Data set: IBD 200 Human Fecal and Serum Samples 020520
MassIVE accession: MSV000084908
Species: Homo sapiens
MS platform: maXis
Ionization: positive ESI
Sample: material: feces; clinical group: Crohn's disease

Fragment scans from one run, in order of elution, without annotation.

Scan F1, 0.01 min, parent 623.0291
vs (60-100%):
540.0057,623.0332
s (25-60%):
477.9869
m (5-25%):
331.9518,351.9580,393.9698,413.9739,415.9711,455.9845,475.9949,541.0046,558.0152
w (0-5%):
289.9396,457.9830

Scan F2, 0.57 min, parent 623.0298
vs (60-100%):
540.0054,623.0315
s (25-60%):
477.9895,558.0174
m (5-25%):
289.9428,331.9507,351.9580,393.9701,413.9734,415.9695,455.9841,457.9825,475.9915,541.0123

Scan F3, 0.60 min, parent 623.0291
vs (60-100%):
540.0051,623.0308
s (25-60%):
477.9876,558.0182
m (5-25%):
331.9520,351.9593,393.9675,413.9743,415.9720,455.9869,475.9915,541.0098
w (0-5%):
457.9801

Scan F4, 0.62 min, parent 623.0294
vs (60-100%):
540.0060,623.0306
s (25-60%):
477.9894,558.0154
m (5-25%):
331.9490,351.9586,393.9691,413.9760,415.9705,455.9850,475.9931,541.0052
w (0-5%):
289.9425,373.9678

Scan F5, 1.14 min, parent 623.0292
vs (60-100%):
540.0059,623.0322
s (25-60%):
477.9888,558.0173
m (5-25%):
289.9404,331.9545,351.9606,393.9684,413.9750,415.9728,455.9883,457.9846,475.9918,541.0073

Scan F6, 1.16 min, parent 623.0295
vs (60-100%):
540.0056,623.0326
s (25-60%):
477.9884,558.0164
m (5-25%):
331.9485,351.9553,393.9696,413.9730,415.9691,455.9864,475.9941,541.0071,559.0206
w (0-5%):
354.9389

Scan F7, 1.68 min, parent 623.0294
vs (60-100%):
540.0054,623.0311
s (25-60%):
558.0129
m (5-25%):
331.9520,351.9549,393.9687,413.9745,415.9731,455.9833,475.9944,477.9894,541.0062
w (0-5%):
353.9524,559.0140

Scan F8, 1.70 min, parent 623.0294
vs (60-100%):
540.0042,623.0323
s (25-60%):
477.9884,558.0168
m (5-25%):
331.9515,351.9588,393.9692,413.9726,415.9706,455.9874,457.9824,475.9924,541.0071
w (0-5%):
291.9358

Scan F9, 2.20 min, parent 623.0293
vs (60-100%):
540.0040,623.0311
s (25-60%):
477.9876,558.0147
m (5-25%):
331.9518,351.9582,393.9703,413.9755,415.9702,455.9863,475.9930,541.0090
w (0-5%):
395.9629,457.9796

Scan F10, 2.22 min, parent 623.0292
vs (60-100%):
540.0057,623.0315
s (25-60%):
477.9876,558.0168
m (5-25%):
393.9690,413.9755,415.9712,455.9884,475.9936,541.0065
w (0-5%):
289.9401,351.9567,353.9572

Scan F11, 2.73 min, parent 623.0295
vs (60-100%):
540.0049,623.0320
s (25-60%):
477.9878,558.0162
m (5-25%):
287.9439,289.9407,331.9541,351.9579,393.9686,413.9777,415.9698,455.9843,475.9915,541.0116

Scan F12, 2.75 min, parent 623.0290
vs (60-100%):
540.0059,623.0333
s (25-60%):
477.9870
m (5-25%):
331.9502,351.9612,393.9697,413.9751,415.9716,455.9841,475.9932,541.0057,558.0151
w (0-5%):
125.9896,457.9790

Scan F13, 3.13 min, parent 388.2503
vs (60-100%):
89.0575,133.0835
m (5-25%):
177.1075,196.0245,258.8784,265.9235

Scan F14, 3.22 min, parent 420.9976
vs (60-100%):
363.1624
s (25-60%):
221.0173,238.9810,364.1623,419.0015
m (5-25%):
130.9976,136.0723,222.0180,319.1353,332.3553

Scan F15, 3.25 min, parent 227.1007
vs (60-100%):
100.9896,145.0154,161.0620,163.0246,189.0406,207.0522
s (25-60%):
118.9992,139.0480,181.0343,183.0768,205.0863,227.0999
m (5-25%):
113.0348,148.0539

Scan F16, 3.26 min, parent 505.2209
vs (60-100%):
437.2342
m (5-25%):
136.0742,269.1272,298.1039,315.1321,438.2404,459.2189
w (0-5%):
107.0463,119.0724,252.0984,254.1170,286.1042,439.2419,461.1736

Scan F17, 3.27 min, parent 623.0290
vs (60-100%):
540.0049,623.0315
m (5-25%):
331.9518,393.9693,413.9758,415.9706,455.9860,475.9908,477.9902,541.0071,558.0150
w (0-5%):
351.9603,602.0195

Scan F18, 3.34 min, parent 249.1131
vs (60-100%):
145.0143,161.0616,189.0403,205.0881,207.0517,227.1016,233.0674,249.1138
s (25-60%):
100.9887,139.0496,163.0254,174.0688,181.0355,183.0751

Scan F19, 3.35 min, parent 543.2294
vs (60-100%):
497.2259
s (25-60%):
498.2318
m (5-25%):
233.0676,251.0771,277.0939,303.1092,321.1202,453.1995,481.2613,541.2809
w (0-5%):
189.0448,347.1360,409.1715,454.1964

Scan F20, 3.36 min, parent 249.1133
vs (60-100%):
145.0146,161.0620,163.0247,189.0414,205.0878,207.0519,227.1015,233.0679,249.1147
s (25-60%):
100.9894,139.0494,181.0358,183.0750
m (5-25%):
174.0695

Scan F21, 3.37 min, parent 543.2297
vs (60-100%):
497.2258
m (5-25%):
233.0644,251.0781,277.0936,303.1114,321.1172,409.1714,453.1993,481.2599,498.2254,499.2316,541.2865
w (0-5%):
259.0849,278.0955

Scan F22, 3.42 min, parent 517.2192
vs (60-100%):
89.0575,133.0831
s (25-60%):
177.1096
m (5-25%):
131.0706,134.0881,221.1380,503.3034,517.2216
w (0-5%):
87.0427,415.2501

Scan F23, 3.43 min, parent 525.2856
vs (60-100%):
525.2884
w (0-5%):
525.5918,525.6754

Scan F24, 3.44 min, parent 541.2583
vs (60-100%):
541.2607
w (0-5%):
120.0811,321.1194,370.1744,455.2169

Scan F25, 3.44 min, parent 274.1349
vs (60-100%):
207.0528,233.0660,251.0779,272.1316
s (25-60%):
129.0506,139.0499,145.0151,161.0619,163.0267,189.0399,193.0615,234.0698,250.1196,252.0791

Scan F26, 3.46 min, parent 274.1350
vs (60-100%):
111.0388,189.0399,207.0488,233.0666,251.0753
s (25-60%):
129.0521,161.0633,190.0434,194.9338,208.0537,234.0739,250.1161,252.0803,272.1296

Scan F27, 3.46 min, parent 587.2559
vs (60-100%):
541.2524
s (25-60%):
542.2552
m (5-25%):
277.0949,321.1211,347.1391,497.2215,525.2870
w (0-5%):
233.0700,251.0789,303.1192,391.1648,498.2273,543.2556,585.3134

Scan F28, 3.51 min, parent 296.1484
vs (60-100%):
233.0660,277.0944,294.1428
s (25-60%):
111.0399,145.0131,161.0611,183.0747,189.0407,207.0511,234.0700,251.0789,271.1293,272.1309,278.0962

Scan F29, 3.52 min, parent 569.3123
vs (60-100%):
569.3152
w (0-5%):
569.6314,569.7178

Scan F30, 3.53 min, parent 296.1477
vs (60-100%):
189.0415,233.0664,251.0798,294.1414
s (25-60%):
111.0405,145.0148,161.0632,163.0250,207.0534,234.0702,252.0823,272.1313,277.0946,278.0977

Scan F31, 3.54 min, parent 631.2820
vs (60-100%):
585.2789
m (5-25%):
277.0940,541.2533,569.3172,586.2809,587.2836
w (0-5%):
321.1180,347.1275,391.1577,570.3130

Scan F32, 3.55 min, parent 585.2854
vs (60-100%):
585.2881
s (25-60%):
583.2923
w (0-5%):
525.2853,526.2980

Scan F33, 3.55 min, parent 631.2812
vs (60-100%):
585.2769
m (5-25%):
251.0758,277.0894,497.2197,541.2523,569.3173,586.2800,587.2859,629.3204
w (0-5%):
259.0847,347.1355,365.1624

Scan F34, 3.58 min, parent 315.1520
vs (60-100%):
315.1540
s (25-60%):
293.1403
m (5-25%):
161.0627,183.0750,189.0411,196.0832,207.0518,218.0966,227.1015,233.0672,240.1092,251.0778,271.1272,277.0926

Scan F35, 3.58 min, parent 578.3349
vs (60-100%):
103.0353,525.2886
s (25-60%):
89.0579,133.0808

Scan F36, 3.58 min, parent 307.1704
vs (60-100%):
89.0580,133.0837
m (5-25%):
87.0428,131.0640,144.0741,177.1092,217.0914,221.1340,287.1466,305.1414
w (0-5%):
134.0861,173.0757,188.0921,303.1451

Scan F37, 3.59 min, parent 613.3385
vs (60-100%):
613.3418
w (0-5%):
613.6701,613.7600

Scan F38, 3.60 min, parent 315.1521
vs (60-100%):
315.1538
s (25-60%):
293.1408
m (5-25%):
161.0628,183.0749,189.0415,196.0826,205.0886,207.0514,218.0964,233.0672,240.1097,251.0777,271.1277,277.0934

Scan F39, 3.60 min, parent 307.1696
vs (60-100%):
89.0578,133.0835
s (25-60%):
177.1095
m (5-25%):
131.0641,134.0878,144.0715,166.0822,188.0984,217.0986,261.1128,305.1458
w (0-5%):
87.0413,102.0665,303.1396

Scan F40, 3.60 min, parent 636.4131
vs (60-100%):
133.0831
s (25-60%):
89.0582,177.1087,636.4161
m (5-25%):
87.0403,134.0861,195.0631,221.1355,309.1887,569.3114,591.3577,615.3224,616.3105,633.3207

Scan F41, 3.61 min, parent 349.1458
vs (60-100%):
233.0676,251.0769,277.0930,326.1438
s (25-60%):
145.0164,207.0516,303.1093,321.1204
m (5-25%):
163.0244,181.0374,189.0406,252.0835,318.1603,347.1383

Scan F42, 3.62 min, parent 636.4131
vs (60-100%):
89.0581,133.0833
s (25-60%):
177.1089,636.4131
m (5-25%):
87.0431,135.0906,175.0960,221.1343,309.1878,353.2122,591.3602,592.3612,615.3193,633.3212

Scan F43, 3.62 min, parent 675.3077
vs (60-100%):
629.3055
s (25-60%):
630.3112
m (5-25%):
321.1241,435.1852,585.2784,613.3384,631.3079,673.3538
w (0-5%):
277.0885,365.1466,401.1528,409.1719,472.4452,573.1804

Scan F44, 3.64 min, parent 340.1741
vs (60-100%):
340.1755
s (25-60%):
337.6689
m (5-25%):
338.1690
w (0-5%):
89.0580,133.0834,177.1095,189.0387,207.0511,233.0657,277.0941,316.1563,321.1197,337.1668,338.6711

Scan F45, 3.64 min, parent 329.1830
vs (60-100%):
89.0579,133.0836
s (25-60%):
177.1090
m (5-25%):
90.0611,131.0674,144.0734,221.1361
w (0-5%):
87.0414,134.0856,166.0829,178.1139

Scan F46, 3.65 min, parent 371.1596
vs (60-100%):
233.0671,251.0774,277.0928,348.1573
s (25-60%):
189.0411,321.1204,326.1459,340.1756
m (5-25%):
145.0153,207.0511,259.0847,303.1064,337.1677,348.6561

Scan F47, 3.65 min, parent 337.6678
vs (60-100%):
315.1540,337.6691
s (25-60%):
233.0671,277.0939
m (5-25%):
174.0700,189.0404,196.0834,207.0519,218.0959,240.1094,251.0777,262.1228,293.1407,321.1196

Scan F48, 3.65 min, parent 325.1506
vs (60-100%):
89.0582,133.0827
m (5-25%):
73.0270,87.0424,102.0655,124.0784,144.0729,177.1105,287.1453
w (0-5%):
107.0678,131.0561,131.0693,147.0506,244.9135

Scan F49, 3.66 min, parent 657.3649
vs (60-100%):
657.3682
w (0-5%):
657.7093,657.8008

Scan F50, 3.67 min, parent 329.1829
vs (60-100%):
89.0580,133.0835
s (25-60%):
177.1099
m (5-25%):
87.0420,144.0729,221.1355,287.1432
w (0-5%):
90.0616,131.0666,166.0836,173.0755

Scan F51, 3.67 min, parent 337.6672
vs (60-100%):
315.1538,337.6682
s (25-60%):
233.0671,277.0942
m (5-25%):
174.0690,189.0411,196.0834,207.0515,218.0958,240.1089,251.0785,293.1403,315.6569,321.1207

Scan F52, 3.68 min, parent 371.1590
vs (60-100%):
233.0666,348.1570
s (25-60%):
207.0508,251.0771,277.0941,326.1443,340.1775,348.6583
m (5-25%):
145.0139,189.0423,259.0815,303.1106,321.1194,365.1471

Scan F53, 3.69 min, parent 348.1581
vs (60-100%):
89.0583
s (25-60%):
177.1076
m (5-25%):
111.0386,133.0829,144.0736,147.0354,148.0456,160.0435,173.0748,221.1360,223.1179,256.9915,331.1786

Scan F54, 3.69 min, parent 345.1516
vs (60-100%):
138.0307,147.0344,160.0451,181.0578,182.0556
s (25-60%):
89.0578,146.0378,155.0453,168.0523,183.0678,204.0712,249.0433,251.0730,290.9729

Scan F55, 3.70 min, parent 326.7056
vs (60-100%):
89.0579,133.0828
m (5-25%):
73.0268,80.0536,87.0431,144.0738,173.0717,177.1091,178.1122,221.1369
w (0-5%):
204.9270,212.9191,244.9232,287.1421

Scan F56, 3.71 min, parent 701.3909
vs (60-100%):
701.3947
w (0-5%):
701.7477,701.8409

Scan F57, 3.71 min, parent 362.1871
vs (60-100%):
362.1888
m (5-25%):
359.6821,360.1828
w (0-5%):
89.0581,133.0834,177.1099,233.0669,251.0787,277.0928,337.1668,337.6690,338.1699,359.1801,360.6833

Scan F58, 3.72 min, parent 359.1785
vs (60-100%):
359.1804
m (5-25%):
89.0581,196.0832,218.0963,233.0671,240.1099,277.0934,337.1672,337.6693
w (0-5%):
133.0837,251.0774,262.1222,315.1542,321.1197

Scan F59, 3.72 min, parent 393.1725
vs (60-100%):
370.1709
s (25-60%):
233.0679,251.0772,277.0930,348.1584,362.1891,370.6740
m (5-25%):
145.0161,189.0408,207.0516,321.1196,326.1466,348.6595,359.1811

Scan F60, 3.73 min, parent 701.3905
vs (60-100%):
701.3948
w (0-5%):
701.7484,701.8415

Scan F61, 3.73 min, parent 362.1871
vs (60-100%):
362.1889
m (5-25%):
359.6825
w (0-5%):
89.0579,133.0837,144.0746,177.1099,233.0674,277.0925,321.1198,337.6698,338.1721,359.1810,360.1816,360.6860

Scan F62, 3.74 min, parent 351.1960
vs (60-100%):
89.0581,133.0835
s (25-60%):
177.1096
m (5-25%):
144.0742,221.1356
w (0-5%):
87.0429,90.0612,122.0615,131.0672,134.0873,166.0883,217.1009,331.1694

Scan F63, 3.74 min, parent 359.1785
vs (60-100%):
359.1807
m (5-25%):
89.0583,133.0835,218.0965,277.0933,337.1678
w (0-5%):
196.0834,233.0675,240.1091,251.0776,262.1230,315.1549,321.1186,337.6700

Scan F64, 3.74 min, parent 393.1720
vs (60-100%):
370.1718
s (25-60%):
233.0662,251.0767,277.0915,348.1573,362.1895,370.6737
m (5-25%):
145.0146,189.0407,207.0536,321.1230,326.1444,348.6591,371.1724

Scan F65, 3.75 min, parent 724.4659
vs (60-100%):
89.0595,133.0839,177.1101,724.4662
s (25-60%):
221.1373
m (5-25%):
87.0426,178.1101,222.1415,265.1620,397.2384,622.0237,657.3667,679.4028,703.3804

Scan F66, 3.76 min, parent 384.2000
vs (60-100%):
384.2020
m (5-25%):
381.6953
w (0-5%):
89.0580,133.0830,144.0760,177.1091,359.6808,381.1931,382.1969

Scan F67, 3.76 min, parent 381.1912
vs (60-100%):
381.1939
m (5-25%):
89.0578,133.0835,359.1804
w (0-5%):
177.1092,196.0826,218.0965,233.0678,240.1094,251.0777,262.1218,277.0933,337.1678,359.6820

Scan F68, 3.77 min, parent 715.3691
vs (60-100%):
715.3729
w (0-5%):
359.1776,657.3765

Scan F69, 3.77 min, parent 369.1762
vs (60-100%):
89.0580,133.0834
s (25-60%):
177.1090
m (5-25%):
73.0271,80.0531,87.0424,102.0656,124.0788,131.0674,144.0735,221.1355
w (0-5%):
146.0904,155.0948,369.1787

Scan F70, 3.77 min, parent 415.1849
vs (60-100%):
384.2027,392.1843
s (25-60%):
233.0667,370.1715,392.6862
m (5-25%):
189.0405,207.0520,251.0777,277.0937,348.1569,370.6726,381.1932,384.7043,393.1883

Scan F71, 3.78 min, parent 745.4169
vs (60-100%):
745.4212
w (0-5%):
745.7859,745.8820

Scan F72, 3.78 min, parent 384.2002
vs (60-100%):
384.2023
m (5-25%):
381.6953
w (0-5%):
89.0577,133.0835,144.0750,177.1098,359.6828,381.1939,382.1965

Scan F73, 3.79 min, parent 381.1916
vs (60-100%):
381.1937
m (5-25%):
89.0581,133.0839,359.1804
w (0-5%):
144.0738,177.1098,196.0823,218.0969,233.0667,240.1096,262.1235,277.0927,337.1674,359.6838

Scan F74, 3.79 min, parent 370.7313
vs (60-100%):
89.0580,133.0833
s (25-60%):
177.1096
m (5-25%):
87.0420,102.0652,124.0780,144.0744,166.0871,221.1357
w (0-5%):
80.0526,134.0865,155.0952,331.1706,347.1651

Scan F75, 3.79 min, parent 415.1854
vs (60-100%):
384.2012,392.1852
s (25-60%):
233.0661,251.0773,277.0928,370.1713,384.7025,392.6855
m (5-25%):
189.0417,207.0515,321.1184,348.1579,370.6727,381.1919

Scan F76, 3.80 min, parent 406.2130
vs (60-100%):
406.2153
w (0-5%):
89.0578,133.0827,166.0881,177.1100,403.2071,403.7084,404.2109,404.7112

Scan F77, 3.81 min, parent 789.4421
vs (60-100%):
789.4468

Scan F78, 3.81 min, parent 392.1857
vs (60-100%):
89.0580,133.0832
s (25-60%):
177.1095
m (5-25%):
87.0414,102.0652,124.0787,131.0671,144.0741,166.0868,221.1349
w (0-5%):
80.0533,90.0607,122.0619,331.1714

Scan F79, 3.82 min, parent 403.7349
vs (60-100%):
89.0582,133.0835,381.1943
s (25-60%):
144.0744,177.1095,196.0828,240.1099,381.6946
m (5-25%):
166.0875,218.0962,233.0675,262.1235,277.0939,284.1350

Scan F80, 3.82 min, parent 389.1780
vs (60-100%):
89.0579,133.0835
s (25-60%):
102.0652,124.0778,177.1089
m (5-25%):
80.0526,87.0419,134.0856,155.0943,182.0583,195.1157,221.1383,247.0951,362.1910

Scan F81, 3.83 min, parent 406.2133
vs (60-100%):
406.2156
m (5-25%):
403.7086
w (0-5%):
89.0582,133.0835,144.0743,177.1094,381.6942,403.2069,404.2098,404.7099

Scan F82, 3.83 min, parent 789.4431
vs (60-100%):
789.4472
w (0-5%):
133.0831

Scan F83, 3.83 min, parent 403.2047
vs (60-100%):
403.2068
m (5-25%):
89.0582,133.0836,381.1936
w (0-5%):
144.0743,166.0874,177.1094,196.0829,218.0960,240.1091,262.1223,277.0953,284.1349,381.6957

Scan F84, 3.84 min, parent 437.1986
vs (60-100%):
406.2148,414.1972
s (25-60%):
392.1839,406.7174,414.6990
m (5-25%):
189.0398,207.0520,233.0677,251.0767,277.0931,370.1696,392.6884,403.2070,415.2001

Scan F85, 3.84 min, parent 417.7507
vs (60-100%):
89.0573,120.0454,129.0501,133.0826,193.0612,195.0596
s (25-60%):
111.0405,392.1815
m (5-25%):
177.1075,233.0690,253.0825,277.1006,349.1660,392.6775

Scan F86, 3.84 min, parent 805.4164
vs (60-100%):
805.4206
w (0-5%):
250.1520,803.4534

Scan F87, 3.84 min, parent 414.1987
vs (60-100%):
133.0851,160.0414
s (25-60%):
89.0560,111.0402,120.0474,129.0508,138.0309,177.1110,182.0569,193.0652,195.0576,204.0673,251.0794,392.1836

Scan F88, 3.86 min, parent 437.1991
vs (60-100%):
406.2151,414.1976
s (25-60%):
392.1849,414.6996
m (5-25%):
133.0833,195.0577,233.0655,251.0779,277.0917,348.1567,370.1735,392.6880,403.2066,406.7169

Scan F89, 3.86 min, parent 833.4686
vs (60-100%):
833.4736
w (0-5%):
133.0837

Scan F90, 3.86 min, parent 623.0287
vs (60-100%):
540.0055,623.0325
m (5-25%):
393.9683,415.9688,455.9881,475.9918,477.9873,541.0086,558.0189
w (0-5%):
125.9897,331.9532,413.9734,457.9802

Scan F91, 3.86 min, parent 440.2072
vs (60-100%):
406.2162
s (25-60%):
406.7181,414.1952,414.7012
m (5-25%):
89.0590,111.0391,120.0446,129.0491,133.0838,189.0413,193.0640,195.0589,277.0894,392.1827
